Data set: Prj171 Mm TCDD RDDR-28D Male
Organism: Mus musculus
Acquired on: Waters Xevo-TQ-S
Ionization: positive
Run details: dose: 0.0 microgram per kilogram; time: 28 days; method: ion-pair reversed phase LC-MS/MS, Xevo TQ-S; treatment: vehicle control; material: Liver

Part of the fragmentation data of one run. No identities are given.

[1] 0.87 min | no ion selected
| m/z | rel. int. |
|---|---|
| 150.1000 | 397 |
| 156.1000 | 26 |
| 194.0000 | 999 |

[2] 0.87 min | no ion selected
| m/z | rel. int. |
|---|---|
| 150.1000 | 585 |
| 156.1000 | 20 |
| 194.0000 | 999 |

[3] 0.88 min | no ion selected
| m/z | rel. int. |
|---|---|
| 150.1000 | 999 |
| 156.1000 | 28 |
| 194.0000 | 913 |

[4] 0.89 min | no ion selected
| m/z | rel. int. |
|---|---|
| 150.1000 | 999 |
| 194.0000 | 622 |

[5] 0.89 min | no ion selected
| m/z | rel. int. |
|---|---|
| 150.1000 | 999 |
| 194.0000 | 447 |

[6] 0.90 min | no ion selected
| m/z | rel. int. |
|---|---|
| 150.1000 | 999 |
| 156.1000 | 33 |
| 194.0000 | 358 |

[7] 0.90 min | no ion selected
| m/z | rel. int. |
|---|---|
| 150.1000 | 999 |
| 156.1000 | 67 |
| 194.0000 | 330 |

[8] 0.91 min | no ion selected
| m/z | rel. int. |
|---|---|
| 150.1000 | 999 |
| 156.1000 | 92 |
| 194.0000 | 56 |

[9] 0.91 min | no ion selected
| m/z | rel. int. |
|---|---|
| 150.1000 | 999 |
| 156.1000 | 31 |
| 194.0000 | 385 |

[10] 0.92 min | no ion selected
| m/z | rel. int. |
|---|---|
| 150.1000 | 999 |
| 194.0000 | 311 |

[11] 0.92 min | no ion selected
| m/z | rel. int. |
|---|---|
| 150.1000 | 999 |
| 156.1000 | 30 |
| 194.0000 | 223 |

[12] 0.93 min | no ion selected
| m/z | rel. int. |
|---|---|
| 150.1000 | 999 |
| 156.1000 | 29 |
| 194.0000 | 161 |
